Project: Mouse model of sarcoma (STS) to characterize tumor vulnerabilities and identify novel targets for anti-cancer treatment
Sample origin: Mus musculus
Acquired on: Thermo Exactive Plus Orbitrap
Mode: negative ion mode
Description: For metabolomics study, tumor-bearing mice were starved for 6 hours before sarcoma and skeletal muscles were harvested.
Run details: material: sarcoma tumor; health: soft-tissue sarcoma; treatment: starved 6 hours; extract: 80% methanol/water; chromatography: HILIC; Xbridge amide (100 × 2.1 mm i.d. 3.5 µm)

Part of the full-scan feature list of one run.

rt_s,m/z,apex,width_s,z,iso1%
641,145.103,4.2e4,14,-,-
641,258.171,4.0e4,29,1,15
641,303.088,1.8e4,16,-,-
641,129.019,1.6e4,95,-,-
641,147.030,1.3e4,27,-,-
641,155.046,1.1e4,26,-,-
641,307.152,1.1e4,19,-,-
642,323.147,3.3e5,14,1,13
642,341.192,3.9e4,13,-,-
642,173.097,1.7e4,20,-,-
642,187.120,1.7e4,19,-,-
642,271.082,1.6e4,17,-,-
642,211.061,1.4e4,19,-,-
642,345.129,1.4e4,13,-,-
642,187.062,9.7e3,38,-,-
644,156.078,7.6e4,20,1,7
644,345.215,5.8e4,20,1,16
644,178.060,4.5e4,17,-,-
644,485.199,3.8e4,11,1,23
644,196.994,3.2e4,31,-,-
644,134.018,1.6e4,35,-,-
644,235.079,1.5e4,22,-,-
644,184.995,1.0e4,66,-,-
644,119.035,1.0e4,57,-,-
644,331.094,9.8e3,19,-,-
645,195.086,8.6e4,20,1,8
645,255.108,7.7e4,20,1,9
645,155.010,7.4e4,41,-,-
645,114.936,3.8e4,14,-,-
645,174.102,3.7e4,20,-,-
645,148.973,1.1e4,86,-,-
647,168.981,1.6e4,86,-,-
647,174.954,1.5e4,54,-,-
647,315.117,1.5e4,17,1,30
647,293.064,1.4e4,19,-,-
647,369.199,1.3e4,12,-,-
648,258.082,1.9e4,16,-,-
648,173.112,1.8e4,19,-,-
648,301.051,1.5e4,23,-,-
648,176.949,1.3e4,38,-,-
648,240.001,1.1e4,166,-,-
650,232.976,3.2e4,109,-,-
650,173.111,1.3e4,20,-,-
651,201.016,1.3e4,53,-,-
688,119.017,7.3e4,35,-,-
708,133.014,4.6e4,24,-,-
710,201.016,2.1e4,74,-,-
715,311.169,9.7e3,95,-,-
730,325.185,1.2e4,54,1,18
